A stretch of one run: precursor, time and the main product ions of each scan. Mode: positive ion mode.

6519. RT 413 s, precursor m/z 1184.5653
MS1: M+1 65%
|| mass || Int. ||
|| 107.9384 || 0.334 ||
|| 144.8116 || 0.334 ||
|| 156.9060 || 0.334 ||
|| 343.0060 || 0.334 ||
|| 348.0740 || 0.334 ||
|| 411.8237 || 0.334 ||
|| 542.0959 || 0.334 ||
|| 564.0873 || 0.667 ||
|| 581.5742 || 0.334 ||
|| 596.2115 || 0.334 ||
|| 614.5201 || 0.334 ||
|| 643.9332 || 0.334 ||
|| 659.9478 || 0.334 ||
|| 664.1569 || 0.667 ||
|| 665.1387 || 0.667 ||
|| 686.1135 || 1.000 ||
|| 1033.2267 || 0.667 ||
|| 1033.5385 || 0.667 ||

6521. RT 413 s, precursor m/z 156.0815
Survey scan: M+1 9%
|| mass || Int. ||
|| 56.0504 || 0.077 ||
|| 68.0499 || 0.041 ||
|| 81.0478 || 0.091 ||
|| 82.0543 || 0.211 ||
|| 83.0630 || 0.690 ||
|| 93.0474 || 0.450 ||
|| 95.0646 || 0.087 ||
|| 110.0748 || 1.000 ||

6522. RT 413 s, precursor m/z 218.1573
|| mass || Int. ||
|| 44.0534 || 0.055 ||
|| 46.0674 || 0.037 ||
|| 56.0514 || 0.055 ||
|| 66.0350 || 0.037 ||
|| 67.0554 || 0.037 ||
|| 68.0545 || 0.037 ||
|| 70.0656 || 0.037 ||
|| 81.0478 || 0.037 ||
|| 82.0543 || 0.275 ||
|| 83.0618 || 0.322 ||
|| 84.0831 || 1.000 ||
|| 85.0291 || 0.092 ||
|| 93.0461 || 0.177 ||
|| 95.0591 || 0.073 ||
|| 110.0733 || 0.743 ||
|| 128.0736 || 0.037 ||
|| 130.0886 || 0.092 ||
|| 145.0790 || 0.092 ||

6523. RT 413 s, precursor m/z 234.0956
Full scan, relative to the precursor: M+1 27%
|| mass || Int. ||
|| 56.0493 || 0.099 ||
|| 78.0373 || 0.037 ||
|| 80.0501 || 0.063 ||
|| 83.0361 || 0.044 ||
|| 84.0458 || 0.110 ||
|| 111.0456 || 0.033 ||
|| 123.0596 || 1.000 ||
|| 155.0753 || 0.033 ||

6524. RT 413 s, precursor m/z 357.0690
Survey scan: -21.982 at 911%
|| mass || Int. ||
|| 70.0503 || 0.114 ||
|| 84.0458 || 0.114 ||
|| 90.0529 || 0.114 ||
|| 111.0471 || 0.114 ||
|| 115.0425 || 0.227 ||
|| 123.0612 || 0.567 ||
|| 151.8684 || 0.114 ||
|| 155.0736 || 0.114 ||
|| 176.9969 || 0.827 ||
|| 184.1121 || 0.114 ||
|| 195.0065 || 1.000 ||
|| 203.0618 || 0.341 ||
|| 207.8764 || 0.114 ||
|| 217.1152 || 0.227 ||
|| 260.1775 || 0.227 ||
|| 265.0237 || 0.746 ||
|| 283.0301 || 0.341 ||
|| 357.0670 || 0.716 ||

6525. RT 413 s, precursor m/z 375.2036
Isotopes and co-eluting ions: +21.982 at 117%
|| mass || Int. ||
|| 46.0655 || 0.107 ||
|| 70.0644 || 0.428 ||
|| 84.0831 || 1.000 ||
|| 100.0446 || 0.214 ||
|| 102.0592 || 0.536 ||
|| 111.0915 || 0.107 ||
|| 123.0627 || 0.107 ||
|| 124.0563 || 0.107 ||
|| 129.1094 || 0.428 ||
|| 130.0934 || 0.322 ||
|| 147.1140 || 0.428 ||
|| 201.1299 || 0.214 ||
|| 203.1600 || 0.214 ||
|| 258.1526 || 0.428 ||
|| 288.1219 || 0.214 ||
|| 357.0776 || 0.214 ||
|| 357.1945 || 0.322 ||
|| 375.2066 || 0.694 ||

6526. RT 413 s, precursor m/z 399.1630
|| mass || Int. ||
|| 69.0331 || 0.060 ||
|| 70.0656 || 0.180 ||
|| 71.0715 || 0.060 ||
|| 72.0451 || 0.060 ||
|| 97.0314 || 0.180 ||
|| 98.0641 || 0.120 ||
|| 100.0784 || 0.300 ||
|| 101.0819 || 0.060 ||
|| 102.0577 || 0.240 ||
|| 110.0674 || 0.060 ||
|| 123.0565 || 0.060 ||
|| 126.0538 || 0.060 ||
|| 129.0695 || 0.060 ||
|| 136.0624 || 0.300 ||
|| 250.0987 || 1.000 ||
|| 298.1068 || 0.120 ||
|| 302.1411 || 0.120 ||
|| 340.9217 || 0.120 ||

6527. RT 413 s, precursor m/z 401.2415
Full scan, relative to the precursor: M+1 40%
|| mass || Int. ||
|| 70.0668 || 0.800 ||
|| 72.0857 || 1.000 ||
|| 84.0471 || 0.400 ||
|| 87.0575 || 0.200 ||
|| 97.0328 || 0.200 ||
|| 100.0559 || 0.200 ||
|| 102.0549 || 0.400 ||
|| 112.0907 || 0.200 ||
|| 116.0698 || 0.200 ||
|| 130.0549 || 0.400 ||
|| 148.0650 || 1.000 ||
|| 175.1247 || 0.400 ||
|| 186.0949 || 0.400 ||
|| 243.1205 || 0.400 ||
|| 250.1076 || 0.400 ||
|| 272.1752 || 0.800 ||
|| 304.1696 || 0.400 ||
|| 383.0628 || 0.600 ||

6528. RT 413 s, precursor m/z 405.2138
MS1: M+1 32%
|| mass || Int. ||
|| 60.0447 || 0.068 ||
|| 84.0806 || 0.391 ||
|| 97.0314 || 0.154 ||
|| 101.1087 || 0.091 ||
|| 102.0563 || 0.622 ||
|| 112.0460 || 0.114 ||
|| 126.0932 || 0.091 ||
|| 129.1046 || 1.000 ||
|| 130.0902 || 0.652 ||
|| 147.1157 || 0.839 ||
|| 199.0743 || 0.091 ||
|| 240.1451 || 0.367 ||
|| 241.0868 || 0.114 ||
|| 258.1503 || 0.533 ||
|| 276.1614 || 0.216 ||
|| 369.1929 || 0.091 ||
|| 387.2026 || 0.140 ||
|| 405.2139 || 0.732 ||

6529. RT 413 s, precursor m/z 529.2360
|| mass || Int. ||
|| 97.0300 || 0.364 ||
|| 101.0720 || 0.057 ||
|| 102.0549 || 0.085 ||
|| 123.0549 || 0.142 ||
|| 129.1094 || 0.085 ||
|| 130.0854 || 0.057 ||
|| 147.1225 || 0.057 ||
|| 180.0935 || 1.000 ||
|| 182.0641 || 0.114 ||
|| 204.0945 || 0.057 ||
|| 258.1548 || 0.114 ||
|| 285.7960 || 0.057 ||
|| 295.1152 || 0.057 ||
|| 357.0803 || 0.057 ||
|| 405.2195 || 0.114 ||

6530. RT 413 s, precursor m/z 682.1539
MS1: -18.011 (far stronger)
|| mass || Int. ||
|| 97.0286 || 0.197 ||
|| 123.0596 || 0.066 ||
|| 124.0531 || 0.066 ||
|| 136.0673 || 0.197 ||
|| 148.1573 || 0.066 ||
|| 180.0916 || 0.197 ||
|| 182.0660 || 0.131 ||
|| 194.0774 || 0.131 ||
|| 318.0553 || 0.197 ||
|| 335.0670 || 0.066 ||
|| 336.0607 || 0.131 ||
|| 347.0652 || 0.066 ||
|| 348.0818 || 0.197 ||
|| 416.0326 || 0.131 ||
|| 530.0793 || 0.197 ||
|| 542.0731 || 0.131 ||
|| 551.0854 || 0.131 ||
|| 665.1170 || 1.000 ||

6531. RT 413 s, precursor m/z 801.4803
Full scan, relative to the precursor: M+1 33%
|| mass || Int. ||
|| 84.0844 || 0.008 ||
|| 129.1094 || 0.008 ||
|| 168.0559 || 0.008 ||
|| 231.2219 || 0.008 ||
|| 243.7278 || 0.008 ||
|| 313.2264 || 0.008 ||
|| 399.2779 || 0.008 ||
|| 463.7298 || 0.008 ||
|| 530.0793 || 0.016 ||
|| 534.0017 || 0.008 ||
|| 542.0764 || 0.008 ||
|| 560.2753 || 0.008 ||
|| 606.0939 || 0.008 ||
|| 631.5330 || 0.008 ||
|| 654.4247 || 0.008 ||
|| 665.1351 || 0.016 ||
|| 673.3809 || 0.016 ||
|| 801.4789 || 1.000 ||

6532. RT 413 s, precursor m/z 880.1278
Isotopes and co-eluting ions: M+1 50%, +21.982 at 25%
|| mass || Int. ||
|| 133.0660 || 0.039 ||
|| 245.1142 || 0.039 ||
|| 246.2355 || 0.039 ||
|| 259.1697 || 0.039 ||
|| 349.0763 || 0.039 ||
|| 352.2026 || 0.039 ||
|| 425.2357 || 0.039 ||
|| 431.2325 || 0.079 ||
|| 553.3113 || 0.039 ||
|| 568.0530 || 0.158 ||
|| 586.0463 || 0.385 ||
|| 586.9823 || 0.039 ||
|| 644.0081 || 0.039 ||
|| 708.1204 || 0.118 ||
|| 758.0555 || 0.079 ||
|| 798.4262 || 0.079 ||
|| 801.4749 || 1.000 ||
|| 836.1135 || 0.079 ||

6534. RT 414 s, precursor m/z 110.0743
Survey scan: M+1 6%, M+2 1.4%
|| mass || Int. ||
|| 41.9559 || 0.044 ||
|| 43.0038 || 0.044 ||
|| 45.0024 || 0.044 ||
|| 46.0407 || 0.044 ||
|| 49.0620 || 0.044 ||
|| 54.0381 || 0.051 ||
|| 56.0514 || 0.435 ||
|| 64.0224 || 0.044 ||
|| 66.0385 || 0.103 ||
|| 67.0439 || 0.044 ||
|| 69.0459 || 0.044 ||
|| 71.9438 || 0.044 ||
|| 74.9036 || 0.044 ||
|| 81.0453 || 0.205 ||
|| 82.0518 || 0.257 ||
|| 83.0644 || 1.000 ||
|| 93.0475 || 0.103 ||
|| 110.0733 || 0.051 ||

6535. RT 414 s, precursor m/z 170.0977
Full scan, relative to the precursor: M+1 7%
|| mass || Int. ||
|| 56.0514 || 0.090 ||
|| 68.0511 || 0.076 ||
|| 81.0466 || 0.101 ||
|| 83.0618 || 0.509 ||
|| 95.0632 || 0.101 ||
|| 96.0689 || 0.295 ||
|| 97.0785 || 0.135 ||
|| 109.0774 || 0.247 ||
|| 124.0908 || 1.000 ||

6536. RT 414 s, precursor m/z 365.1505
|| mass || Int. ||
|| 83.0644 || 0.283 ||
|| 84.0471 || 0.565 ||
|| 86.0612 || 0.283 ||
|| 88.0240 || 0.283 ||
|| 95.0619 || 0.424 ||
|| 96.0717 || 0.424 ||
|| 102.0606 || 0.283 ||
|| 108.0495 || 0.283 ||
|| 109.0818 || 0.283 ||
|| 114.0589 || 0.283 ||
|| 124.0955 || 0.424 ||
|| 130.0518 || 0.283 ||
|| 132.0661 || 0.283 ||
|| 160.0677 || 0.283 ||
|| 172.0622 || 0.283 ||
|| 216.0998 || 1.000 ||
|| 245.0659 || 0.283 ||
|| 264.1072 || 0.283 ||

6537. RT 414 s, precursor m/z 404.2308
|| mass || Int. ||
|| 70.0680 || 0.109 ||
|| 81.0441 || 0.109 ||
|| 84.0806 || 0.326 ||
|| 101.0749 || 1.000 ||
|| 112.0401 || 0.217 ||
|| 123.0581 || 0.217 ||
|| 124.0626 || 0.217 ||
|| 129.1063 || 0.791 ||
|| 130.0886 || 0.326 ||
|| 132.0968 || 0.109 ||
|| 133.1034 || 0.109 ||
|| 147.1209 || 0.217 ||
|| 239.1640 || 0.217 ||
|| 240.1386 || 0.434 ||
|| 258.1617 || 0.703 ||
|| 275.1768 || 0.217 ||
|| 369.1850 || 0.326 ||
|| 404.2274 || 0.832 ||

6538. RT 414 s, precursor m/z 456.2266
|| mass || Int. ||
|| 70.0680 || 0.874 ||
|| 97.0300 || 0.358 ||
|| 98.0349 || 0.143 ||
|| 116.0790 || 0.143 ||
|| 123.0659 || 0.215 ||
|| 136.0641 || 0.215 ||
|| 195.0832 || 0.215 ||
|| 196.0757 || 0.215 ||
|| 199.1160 || 0.358 ||
|| 212.1186 || 0.143 ||
|| 213.1002 || 0.287 ||
|| 227.1118 || 1.000 ||
|| 230.1249 || 0.358 ||
|| 243.9715 || 0.143 ||
|| 244.1077 || 0.215 ||
|| 341.1580 || 0.713 ||
|| 342.1503 || 0.215 ||
|| 456.2279 || 0.287 ||

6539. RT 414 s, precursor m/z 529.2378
|| mass || Int. ||
|| 97.0286 || 0.229 ||
|| 123.0597 || 0.140 ||
|| 180.0917 || 1.000 ||
|| 182.0641 || 0.215 ||
|| 341.1502 || 0.056 ||
|| 349.0056 || 0.056 ||

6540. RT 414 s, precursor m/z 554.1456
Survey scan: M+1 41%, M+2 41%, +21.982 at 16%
|| mass || Int. ||
|| 66.0522 || 0.250 ||
|| 97.0300 || 0.750 ||
|| 155.0946 || 0.500 ||
|| 159.1001 || 0.250 ||
|| 177.0400 || 0.750 ||
|| 180.1068 || 0.250 ||
|| 182.0698 || 0.500 ||
|| 213.1330 || 0.500 ||
|| 227.1118 || 0.500 ||
|| 231.0468 || 0.750 ||
|| 235.0286 || 1.000 ||
|| 247.0478 || 0.500 ||
|| 277.0427 || 0.500 ||
|| 310.1797 || 0.750 ||
|| 405.0331 || 0.500 ||
|| 425.0997 || 0.750 ||
|| 439.1867 || 0.500 ||
|| 479.1023 || 0.500 ||

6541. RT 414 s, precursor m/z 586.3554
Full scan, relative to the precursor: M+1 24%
|| mass || Int. ||
|| 70.0692 || 0.047 ||
|| 84.0458 || 0.023 ||
|| 117.0713 || 0.023 ||
|| 156.0763 || 0.023 ||
|| 173.0572 || 0.023 ||
|| 213.1289 || 0.023 ||
|| 226.1724 || 0.023 ||
|| 237.1491 || 0.023 ||
|| 265.1382 || 0.023 ||
|| 268.1468 || 0.047 ||
|| 284.1426 || 0.047 ||
|| 285.1812 || 0.070 ||
|| 297.1808 || 0.023 ||
|| 302.1852 || 0.023 ||
|| 472.0319 || 0.047 ||
|| 554.2939 || 0.047 ||
|| 568.3279 || 0.047 ||
|| 586.3528 || 1.000 ||

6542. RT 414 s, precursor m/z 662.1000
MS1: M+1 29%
|| mass || Int. ||
|| 84.0445 || 0.250 ||
|| 101.1172 || 0.250 ||
|| 123.0675 || 0.250 ||
|| 136.0641 || 0.750 ||
|| 232.0905 || 0.250 ||
|| 273.0339 || 0.250 ||
|| 285.1812 || 0.250 ||
|| 301.8286 || 0.250 ||
|| 328.9062 || 0.250 ||
|| 344.1288 || 0.250 ||
|| 415.0415 || 0.250 ||
|| 452.0201 || 0.250 ||
|| 512.9356 || 0.500 ||
|| 522.0598 || 0.250 ||
|| 540.0661 || 0.250 ||
|| 546.2697 || 0.250 ||
|| 564.0475 || 0.250 ||
|| 586.3494 || 1.000 ||

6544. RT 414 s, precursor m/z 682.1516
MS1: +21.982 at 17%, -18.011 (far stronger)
|| mass || Int. ||
|| 136.0657 || 0.191 ||
|| 232.0926 || 0.188 ||
|| 348.0872 || 0.037 ||
|| 428.0546 || 1.000 ||
|| 524.0784 || 0.488 ||
|| 542.0897 || 0.230 ||
|| 664.1391 || 0.037 ||

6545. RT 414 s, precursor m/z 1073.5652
|| mass || Int. ||
|| 82.1141 || 0.174 ||
|| 142.8179 || 0.174 ||
|| 403.2616 || 0.174 ||
|| 450.1844 || 0.174 ||
|| 505.9792 || 0.349 ||
|| 520.6030 || 0.174 ||
|| 530.0699 || 0.174 ||
|| 664.1174 || 0.174 ||
|| 664.3455 || 0.174 ||
|| 665.1427 || 0.523 ||
|| 682.3384 || 0.174 ||
|| 695.8591 || 0.174 ||
|| 807.9856 || 0.174 ||
|| 870.6516 || 0.174 ||
|| 988.6838 || 0.174 ||
|| 1060.2668 || 0.174 ||
|| 1062.5699 || 0.174 ||
|| 1073.5792 || 1.000 ||

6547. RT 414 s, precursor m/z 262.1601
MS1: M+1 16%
|| mass || Int. ||
|| 43.0167 || 0.088 ||
|| 60.0589 || 0.176 ||
|| 70.0692 || 0.437 ||
|| 71.0786 || 0.176 ||
|| 84.0484 || 0.264 ||
|| 85.0369 || 0.088 ||
|| 86.0977 || 0.352 ||
|| 112.0907 || 0.176 ||
|| 115.0923 || 0.176 ||
|| 130.0534 || 0.264 ||
|| 142.0363 || 0.176 ||
|| 158.9566 || 0.264 ||
|| 175.1285 || 0.176 ||
|| 184.9713 || 1.000 ||
|| 223.8850 || 0.176 ||
|| 225.8913 || 0.176 ||
|| 226.2844 || 0.176 ||
|| 226.9656 || 0.176 ||

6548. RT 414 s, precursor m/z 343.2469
|| mass || Int. ||
|| 60.0578 || 0.068 ||
|| 70.0668 || 0.225 ||
|| 71.0715 || 0.068 ||
|| 72.0833 || 0.623 ||
|| 84.0432 || 0.068 ||
|| 97.0300 || 1.000 ||
|| 98.0349 || 0.730 ||
|| 113.0346 || 0.068 ||
|| 114.0379 || 0.068 ||
|| 116.0668 || 0.068 ||
|| 123.0597 || 0.208 ||
|| 136.0690 || 0.068 ||
|| 147.0816 || 0.068 ||
|| 175.1229 || 0.103 ||
|| 200.9407 || 0.068 ||
|| 246.1275 || 0.103 ||
|| 255.1470 || 0.103 ||
|| 335.9887 || 0.103 ||

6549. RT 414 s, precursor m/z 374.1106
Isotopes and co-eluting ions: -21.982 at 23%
|| mass || Int. ||
|| 46.0674 || 0.174 ||
|| 70.0680 || 0.523 ||
|| 71.0514 || 0.174 ||
|| 72.0833 || 0.349 ||
|| 84.0484 || 0.174 ||
|| 97.0314 || 0.349 ||
|| 98.0377 || 0.174 ||
|| 102.0379 || 0.174 ||
|| 123.0612 || 0.697 ||
|| 124.0610 || 0.349 ||
|| 136.0674 || 1.000 ||
|| 158.0896 || 0.349 ||
|| 175.1192 || 0.349 ||
|| 181.1059 || 0.349 ||
|| 209.0961 || 0.349 ||
|| 215.1175 || 0.349 ||
|| 245.1165 || 0.349 ||
|| 356.2205 || 0.349 ||

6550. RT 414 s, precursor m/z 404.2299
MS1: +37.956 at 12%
|| mass || Int. ||
|| 70.0668 || 0.147 ||
|| 84.0845 || 0.528 ||
|| 101.0763 || 0.147 ||
|| 112.0446 || 0.147 ||
|| 113.0614 || 0.147 ||
|| 123.0628 || 0.147 ||
|| 129.1047 || 1.000 ||
|| 130.0950 || 0.220 ||
|| 136.9343 || 0.147 ||
|| 147.1140 || 0.367 ||
|| 195.1244 || 0.147 ||
|| 240.1430 || 0.294 ||
|| 248.9689 || 0.220 ||
|| 250.9708 || 0.220 ||
|| 257.1714 || 0.294 ||
|| 258.1527 || 0.220 ||
|| 387.2056 || 0.220 ||
|| 404.2274 || 0.365 ||

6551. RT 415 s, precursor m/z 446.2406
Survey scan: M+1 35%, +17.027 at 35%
|| mass || Int. ||
|| 91.0238 || 0.333 ||
|| 97.0300 || 0.667 ||
|| 115.0320 || 0.333 ||
|| 123.0581 || 0.667 ||
|| 129.1079 || 1.000 ||
|| 133.0872 || 0.333 ||
|| 136.0641 || 0.667 ||
|| 143.1288 || 0.333 ||
|| 147.1174 || 0.667 ||
|| 185.0956 || 0.667 ||
|| 234.1525 || 0.667 ||
|| 257.1691 || 0.667 ||
|| 272.0015 || 0.667 ||
|| 298.9860 || 0.667 ||
|| 317.0111 || 0.667 ||
|| 331.2092 || 1.000 ||
|| 386.0367 || 0.667 ||
|| 411.1682 || 0.667 ||

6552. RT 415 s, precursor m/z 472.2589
|| mass || Int. ||
|| 70.0668 || 0.153 ||
|| 84.0832 || 0.229 ||
|| 129.1047 || 1.000 ||
|| 144.0297 || 0.153 ||
|| 186.1333 || 0.153 ||
|| 229.0921 || 0.153 ||
|| 238.0763 || 0.153 ||
|| 240.1495 || 0.305 ||
|| 244.1757 || 0.229 ||
|| 258.1595 || 0.153 ||
|| 292.1317 || 0.153 ||
|| 293.0668 || 0.153 ||
|| 339.1855 || 0.153 ||
|| 348.0689 || 0.153 ||
|| 357.1947 || 0.153 ||
|| 375.1959 || 0.153 ||
|| 388.1187 || 0.229 ||
|| 472.2579 || 0.658 ||

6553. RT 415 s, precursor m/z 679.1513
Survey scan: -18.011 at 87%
|| mass || Int. ||
|| 72.0809 || 0.200 ||
|| 97.0356 || 0.200 ||
|| 123.0612 || 0.400 ||
|| 129.1047 || 0.200 ||
|| 136.0674 || 0.600 ||
|| 181.8689 || 0.200 ||
|| 232.0948 || 0.200 ||
|| 235.0157 || 0.200 ||
|| 240.1452 || 0.200 ||
|| 332.0820 || 0.200 ||
|| 348.0872 || 1.000 ||
|| 355.0888 || 0.200 ||
|| 388.1215 || 0.200 ||
|| 414.6751 || 0.200 ||
|| 428.0604 || 0.400 ||
|| 500.0818 || 0.400 ||
|| 539.0933 || 0.400 ||
|| 540.0955 || 0.400 ||

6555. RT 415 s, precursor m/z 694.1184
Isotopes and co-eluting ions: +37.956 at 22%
|| mass || Int. ||
|| 97.0342 || 0.269 ||
|| 136.0657 || 0.269 ||
|| 143.0834 || 0.090 ||
|| 200.9447 || 0.090 ||
|| 207.0607 || 0.090 ||
|| 232.0883 || 0.269 ||
|| 250.1055 || 0.269 ||
|| 296.9579 || 0.179 ||
|| 314.9801 || 0.179 ||
|| 347.0340 || 0.269 ||
|| 370.0658 || 0.825 ||
|| 428.0633 || 0.269 ||
|| 431.1072 || 0.179 ||
|| 450.0324 || 1.000 ||
|| 524.0751 || 0.358 ||
|| 542.1028 || 0.269 ||
|| 546.0594 || 0.358 ||
|| 564.0742 || 0.938 ||

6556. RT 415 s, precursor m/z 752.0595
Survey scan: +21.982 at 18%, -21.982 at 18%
|| mass || Int. ||
|| 123.0628 || 0.200 ||
|| 158.0471 || 0.200 ||
|| 246.2532 || 0.200 ||
|| 251.1312 || 0.200 ||
|| 263.0827 || 0.200 ||
|| 309.8852 || 0.200 ||
|| 370.0604 || 0.400 ||
|| 443.2280 || 0.200 ||
|| 465.9996 || 0.400 ||
|| 479.1515 || 0.200 ||
|| 484.9370 || 0.200 ||
|| 524.0880 || 0.400 ||
|| 562.0167 || 1.000 ||
|| 563.3335 || 0.400 ||
|| 580.0436 || 0.400 ||
|| 636.0726 || 0.600 ||
|| 734.0536 || 0.400 ||
|| 752.0663 || 1.000 ||

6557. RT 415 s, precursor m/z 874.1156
|| mass || Int. ||
|| 67.9897 || 0.127 ||
|| 232.0883 || 0.127 ||
|| 316.3009 || 0.127 ||
|| 348.0742 || 0.127 ||
|| 410.1430 || 0.127 ||
|| 447.7991 || 0.127 ||
|| 484.9215 || 0.127 ||
|| 502.9710 || 0.127 ||
|| 518.2392 || 0.254 ||
|| 538.8257 || 0.127 ||
|| 549.1080 || 0.254 ||
|| 562.0367 || 0.382 ||
|| 580.0436 || 0.254 ||
|| 638.0058 || 0.382 ||
|| 702.1050 || 0.254 ||
|| 734.0499 || 0.509 ||
|| 752.0548 || 1.000 ||
|| 871.7923 || 0.254 ||

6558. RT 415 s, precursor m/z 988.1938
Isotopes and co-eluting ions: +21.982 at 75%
|| mass || Int. ||
|| 542.0897 || 0.110 ||
|| 664.1500 || 1.000 ||
|| 874.4791 || 0.202 ||

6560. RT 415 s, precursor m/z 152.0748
|| mass || Int. ||
|| 40.9723 || 0.214 ||
|| 42.0370 || 0.214 ||
|| 45.0354 || 0.214 ||
|| 47.9618 || 0.214 ||
|| 49.0305 || 0.214 ||
|| 50.9301 || 0.214 ||
|| 52.9649 || 0.214 ||
|| 56.0536 || 0.214 ||
|| 59.0503 || 0.214 ||
|| 63.0088 || 0.214 ||
|| 66.0454 || 0.214 ||
|| 69.9445 || 0.250 ||
|| 76.0783 || 0.214 ||
|| 77.0411 || 0.250 ||
|| 92.0551 || 0.250 ||
|| 106.0661 || 0.250 ||
|| 107.0758 || 1.000 ||
|| 134.0682 || 0.250 ||

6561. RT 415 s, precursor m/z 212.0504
|| mass || Int. ||
|| 42.0343 || 0.048 ||
|| 43.0287 || 0.120 ||
|| 44.0515 || 1.000 ||
|| 45.0354 || 0.072 ||
|| 84.0858 || 0.048 ||
|| 87.0602 || 0.072 ||
|| 89.0581 || 0.048 ||
|| 90.0556 || 0.322 ||
|| 104.9847 || 0.048 ||
|| 114.0694 || 0.262 ||
|| 122.9989 || 0.470 ||
|| 123.9812 || 0.645 ||

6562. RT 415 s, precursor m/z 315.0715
|| mass || Int. ||
|| 44.0515 || 0.148 ||
|| 69.0343 || 0.297 ||
|| 70.0692 || 0.594 ||
|| 71.0514 || 0.148 ||
|| 72.0440 || 0.297 ||
|| 75.0570 || 0.297 ||
|| 80.9669 || 0.148 ||
|| 84.0832 || 0.594 ||
|| 86.0247 || 0.297 ||
|| 96.0483 || 0.297 ||
|| 97.0273 || 1.000 ||
|| 103.0526 || 0.297 ||
|| 114.0574 || 0.297 ||
|| 122.9958 || 0.297 ||
|| 171.0847 || 0.297 ||
|| 187.1125 || 0.297 ||
|| 189.0958 || 0.297 ||
|| 257.0925 || 0.297 ||

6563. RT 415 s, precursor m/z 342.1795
|| mass || Int. ||
|| 97.0314 || 1.000 ||
|| 113.0375 || 0.056 ||

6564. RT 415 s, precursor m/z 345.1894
|| mass || Int. ||
|| 70.0645 || 0.117 ||
|| 84.0819 || 0.117 ||
|| 97.0300 || 1.000 ||
|| 98.0349 || 0.117 ||
|| 98.9876 || 0.705 ||
|| 112.0401 || 0.117 ||
|| 113.0390 || 0.117 ||
|| 123.0581 || 0.156 ||
|| 127.0926 || 0.117 ||
|| 129.1111 || 0.156 ||
|| 130.0903 || 0.117 ||
|| 136.0657 || 0.903 ||
|| 148.0685 || 0.117 ||
|| 173.0979 || 0.491 ||
|| 204.1448 || 0.117 ||
|| 219.1100 || 0.156 ||
|| 230.0780 || 0.156 ||
|| 247.1052 || 0.311 ||

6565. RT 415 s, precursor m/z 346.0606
|| mass || Int. ||
|| 98.9848 || 0.819 ||
|| 123.0628 || 0.152 ||
|| 124.0626 || 0.152 ||
|| 128.0895 || 0.152 ||
|| 129.1047 || 0.303 ||
|| 130.0534 || 0.152 ||
|| 136.0690 || 1.000 ||
|| 137.0626 || 0.303 ||
|| 174.1015 || 0.303 ||
|| 177.0699 || 0.303 ||
|| 181.0492 || 0.303 ||
|| 198.1079 || 0.303 ||
|| 199.9756 || 0.303 ||
|| 231.0810 || 0.303 ||
|| 240.1996 || 0.303 ||
|| 245.1782 || 0.303 ||
|| 248.1048 || 0.303 ||
|| 328.1777 || 0.303 ||

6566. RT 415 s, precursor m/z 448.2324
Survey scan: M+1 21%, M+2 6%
|| mass || Int. ||
|| 70.0680 || 0.049 ||
|| 85.1043 || 0.049 ||
|| 97.0286 || 0.049 ||
|| 112.0892 || 0.074 ||
|| 115.0923 || 0.049 ||
|| 116.0790 || 0.049 ||
|| 130.0566 || 0.049 ||
|| 136.0690 || 0.049 ||
|| 140.0851 || 0.049 ||
|| 286.1669 || 0.074 ||
|| 302.1632 || 0.074 ||
|| 308.1460 || 0.074 ||
|| 343.1857 || 0.098 ||
|| 361.1953 || 0.123 ||
|| 389.1743 || 0.074 ||
|| 400.2110 || 0.074 ||
|| 430.2177 || 0.098 ||
|| 448.2364 || 1.000 ||

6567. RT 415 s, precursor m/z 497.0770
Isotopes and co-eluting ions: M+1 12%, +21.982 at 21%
|| mass || Int. ||
|| 80.9720 || 0.039 ||
|| 97.0314 || 1.000 ||
|| 98.9890 || 0.059 ||
|| 153.8248 || 0.039 ||
|| 173.0277 || 0.059 ||
|| 213.0284 || 0.039 ||
|| 227.0906 || 0.039 ||
|| 325.0511 || 0.079 ||
|| 361.1926 || 0.039 ||
|| 448.2305 || 0.197 ||

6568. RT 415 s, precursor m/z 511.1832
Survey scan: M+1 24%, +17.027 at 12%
|| mass || Int. ||
|| 61.0827 || 0.034 ||
|| 70.0668 || 0.034 ||
|| 76.9955 || 0.034 ||
|| 97.0300 || 0.068 ||
|| 136.0674 || 0.068 ||
|| 147.0595 || 0.034 ||
|| 191.0470 || 0.034 ||
|| 204.0966 || 0.034 ||
|| 205.1460 || 0.034 ||
|| 226.9551 || 0.034 ||
|| 233.1622 || 0.034 ||
|| 246.8976 || 0.034 ||
|| 270.8993 || 0.034 ||
|| 280.2755 || 0.034 ||
|| 308.1016 || 0.034 ||
|| 318.2134 || 0.034 ||
|| 365.1242 || 0.221 ||
|| 511.1802 || 1.000 ||

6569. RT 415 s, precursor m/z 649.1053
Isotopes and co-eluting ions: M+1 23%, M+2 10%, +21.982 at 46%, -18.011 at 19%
|| mass || Int. ||
|| 87.0995 || 0.056 ||
|| 97.0300 || 1.000 ||
|| 129.0887 || 0.056 ||
|| 191.2199 || 0.056 ||
|| 195.0184 || 0.056 ||
|| 213.0284 || 0.226 ||
|| 224.1269 || 0.056 ||
|| 227.0758 || 0.113 ||
|| 237.8595 || 0.056 ||
|| 325.0588 || 0.778 ||
|| 339.2269 || 0.056 ||
|| 348.0689 || 0.056 ||
|| 354.7579 || 0.113 ||
|| 362.9897 || 0.056 ||
|| 365.1215 || 0.056 ||
|| 424.9114 || 0.056 ||
|| 437.1451 || 0.056 ||
|| 511.1833 || 0.226 ||

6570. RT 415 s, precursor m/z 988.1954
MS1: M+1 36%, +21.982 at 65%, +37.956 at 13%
|| mass || Int. ||
|| 524.0945 || 0.033 ||
|| 542.0897 || 0.152 ||
|| 664.1464 || 1.000 ||

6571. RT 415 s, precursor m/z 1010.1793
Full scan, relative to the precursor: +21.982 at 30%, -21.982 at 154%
|| mass || Int. ||
|| 83.0592 || 0.056 ||
|| 450.0384 || 0.056 ||
|| 524.0816 || 0.056 ||
|| 542.0831 || 0.139 ||
|| 546.0627 || 0.083 ||
|| 564.0743 || 0.909 ||
|| 664.1318 || 0.538 ||
|| 686.1175 || 1.000 ||
|| 870.1126 || 0.083 ||
|| 888.1050 || 0.241 ||
|| 910.1104 || 0.056 ||
|| 1010.1783 || 0.151 ||

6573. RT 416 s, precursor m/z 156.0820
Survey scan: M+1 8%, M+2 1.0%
|| mass || Int. ||
|| 56.0493 || 0.070 ||
|| 66.0351 || 0.030 ||
|| 68.0511 || 0.060 ||
|| 81.0479 || 0.113 ||
|| 82.0556 || 0.177 ||
|| 83.0631 || 0.733 ||
|| 93.0488 || 0.370 ||
|| 95.0633 || 0.094 ||
|| 110.0763 || 1.000 ||

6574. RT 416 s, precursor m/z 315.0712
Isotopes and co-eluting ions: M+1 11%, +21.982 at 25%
|| mass || Int. ||
|| 56.0536 || 0.081 ||
|| 58.0673 || 0.081 ||
|| 68.0499 || 0.122 ||
|| 69.0366 || 0.081 ||
|| 70.0656 || 0.250 ||
|| 74.0643 || 0.081 ||
|| 81.0454 || 0.162 ||
|| 82.0581 || 0.122 ||
|| 83.0644 || 0.503 ||
|| 84.0806 || 0.081 ||
|| 85.0434 || 0.081 ||
|| 93.0502 || 0.375 ||
|| 95.0619 || 0.162 ||
|| 96.0469 || 0.162 ||
|| 97.0328 || 1.000 ||
|| 110.0734 || 0.746 ||
|| 114.0574 || 0.203 ||
|| 187.1163 || 0.122 ||

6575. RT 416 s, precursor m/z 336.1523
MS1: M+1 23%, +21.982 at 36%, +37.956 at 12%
|| mass || Int. ||
|| 70.0668 || 0.035 ||
|| 74.0244 || 0.053 ||
|| 84.0471 || 0.590 ||
|| 87.0576 || 0.088 ||
|| 88.0412 || 0.035 ||
|| 96.0441 || 0.035 ||
|| 98.9848 || 0.035 ||
|| 104.1111 || 0.035 ||
|| 116.0351 || 0.053 ||
|| 126.0601 || 1.000 ||
|| 133.0645 || 0.402 ||
|| 138.0566 || 0.146 ||
|| 144.0702 || 0.070 ||
|| 153.0658 || 0.035 ||
|| 157.0716 || 0.035 ||
|| 184.9732 || 0.053 ||
|| 186.0777 || 0.053 ||
|| 204.0966 || 0.053 ||

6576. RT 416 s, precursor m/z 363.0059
|| mass || Int. ||
|| 70.0668 || 0.218 ||
|| 84.0471 || 0.327 ||
|| 87.0576 || 0.218 ||
|| 112.0387 || 0.218 ||
|| 115.0893 || 0.218 ||
|| 126.0570 || 0.436 ||
|| 136.0657 || 1.000 ||
|| 136.9360 || 0.748 ||
|| 147.1192 || 0.218 ||
|| 177.0643 || 0.218 ||
|| 191.0683 || 0.218 ||
|| 192.9651 || 0.218 ||
|| 216.1184 || 0.218 ||
|| 227.1245 || 0.436 ||
|| 247.1030 || 0.545 ||
|| 248.0893 || 0.436 ||
|| 248.9667 || 0.327 ||
|| 262.1671 || 0.621 ||

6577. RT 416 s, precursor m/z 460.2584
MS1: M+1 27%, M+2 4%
|| mass || Int. ||
|| 84.0832 || 0.091 ||
|| 116.0729 || 0.035 ||
|| 129.1063 || 1.000 ||
|| 198.1277 || 0.109 ||
|| 199.0784 || 0.035 ||
|| 216.1411 || 0.586 ||
|| 244.1736 || 0.052 ||
|| 267.1536 || 0.035 ||
|| 309.1657 || 0.170 ||
|| 327.1779 || 0.094 ||
|| 345.1855 || 0.055 ||
|| 363.2013 || 0.035 ||
|| 460.2623 || 0.170 ||

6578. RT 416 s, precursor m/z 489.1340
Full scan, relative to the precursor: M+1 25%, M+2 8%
|| mass || Int. ||
|| 129.1095 || 0.031 ||
|| 184.0779 || 0.346 ||
|| 216.1411 || 0.058 ||
|| 226.0942 || 0.071 ||
|| 246.0394 || 0.031 ||
|| 264.0478 || 1.000 ||
|| 280.1014 || 0.052 ||
|| 360.0770 || 0.419 ||
|| 378.0870 || 0.167 ||
|| 460.2592 || 0.031 ||

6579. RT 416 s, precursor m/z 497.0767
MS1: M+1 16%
|| mass || Int. ||
|| 72.0833 || 0.042 ||
|| 76.0256 || 0.042 ||
|| 97.0300 || 1.000 ||
|| 98.9862 || 0.063 ||
|| 136.0707 || 0.042 ||
|| 154.1981 || 0.042 ||
|| 173.0351 || 0.042 ||
|| 184.0741 || 0.063 ||
|| 213.0222 || 0.063 ||
|| 227.0758 || 0.063 ||
|| 247.1075 || 0.042 ||
|| 264.0501 || 0.105 ||
|| 325.0588 || 0.084 ||
|| 360.0744 || 0.042 ||
|| 363.0138 || 0.042 ||
|| 378.0897 || 0.042 ||
|| 489.2576 || 0.042 ||

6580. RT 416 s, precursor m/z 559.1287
|| mass || Int. ||
|| 136.0657 || 0.371 ||
|| 348.0847 || 1.000 ||

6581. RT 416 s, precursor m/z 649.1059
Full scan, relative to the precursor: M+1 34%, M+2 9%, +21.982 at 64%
|| mass || Int. ||
|| 97.0314 || 1.000 ||
|| 136.0674 || 0.097 ||
|| 213.0222 || 0.240 ||
|| 216.0192 || 0.039 ||
|| 227.0715 || 0.078 ||
|| 325.0511 || 0.716 ||
|| 348.0794 || 0.302 ||
|| 559.3379 || 0.039 ||
|| 631.3179 || 0.039 ||

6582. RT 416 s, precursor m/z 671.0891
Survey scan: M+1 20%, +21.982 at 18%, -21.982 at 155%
|| mass || Int. ||
|| 347.0392 || 1.000 ||

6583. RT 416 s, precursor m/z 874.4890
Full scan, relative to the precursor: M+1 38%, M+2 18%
|| mass || Int. ||
|| 86.0977 || 0.027 ||
|| 101.1243 || 0.014 ||
|| 229.1772 || 0.014 ||
|| 328.9725 || 0.014 ||
|| 347.0340 || 0.113 ||
|| 349.0634 || 0.014 ||
|| 385.1839 || 0.014 ||
|| 420.2169 || 0.014 ||
|| 428.0663 || 0.014 ||
|| 524.0912 || 0.041 ||
|| 542.0995 || 0.041 ||
|| 553.2620 || 0.027 ||
|| 631.3285 || 0.027 ||
|| 664.1500 || 0.123 ||
|| 670.8599 || 0.027 ||
|| 734.0689 || 0.027 ||
|| 752.0548 || 0.027 ||
|| 874.4875 || 1.000 ||

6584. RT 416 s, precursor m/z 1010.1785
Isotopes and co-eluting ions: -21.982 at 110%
|| mass || Int. ||
|| 42.9826 || 0.033 ||
|| 145.9267 || 0.033 ||
|| 200.9387 || 0.033 ||
|| 219.0767 || 0.033 ||
|| 296.9773 || 0.033 ||
|| 390.0675 || 0.033 ||
|| 450.0294 || 0.067 ||
|| 542.0701 || 0.033 ||
|| 546.0365 || 0.033 ||
|| 564.0743 || 1.000 ||
|| 609.3127 || 0.033 ||
|| 631.3285 || 0.033 ||
|| 664.1572 || 0.100 ||
|| 665.5052 || 0.033 ||
|| 686.1248 || 0.866 ||
|| 870.1043 || 0.067 ||
|| 874.4875 || 0.417 ||
|| 888.1134 || 0.134 ||

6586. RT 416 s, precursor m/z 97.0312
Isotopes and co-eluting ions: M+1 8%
|| mass || Int. ||
|| 41.0415 || 1.000 ||
|| 42.0324 || 1.000 ||
|| 43.0351 || 1.000 ||
|| 43.9406 || 0.857 ||
|| 48.9823 || 0.857 ||
|| 51.0284 || 0.857 ||
|| 51.9947 || 0.857 ||
|| 54.0691 || 0.857 ||
|| 56.0377 || 0.857 ||
|| 57.0437 || 0.857 ||
|| 60.0621 || 0.857 ||
|| 63.9515 || 0.857 ||
|| 69.0505 || 0.857 ||
|| 69.9315 || 0.857 ||
|| 70.0491 || 1.000 ||
|| 72.0487 || 0.857 ||
|| 72.9257 || 0.857 ||
|| 80.0199 || 0.857 ||

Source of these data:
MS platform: ABI Sciex 6600 TripleTOF
Preparation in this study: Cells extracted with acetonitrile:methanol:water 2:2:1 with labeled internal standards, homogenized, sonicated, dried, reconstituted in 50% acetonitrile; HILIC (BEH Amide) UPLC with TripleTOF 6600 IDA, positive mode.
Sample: run type: pooled QC; material: Breast cancer cells; chromatography: Reversed phase; ACQUITY UPLC BEH Amide (100 x 2.1mm,1.7um); treatment: quality control; sample source: MCF-7 cell
Dataset: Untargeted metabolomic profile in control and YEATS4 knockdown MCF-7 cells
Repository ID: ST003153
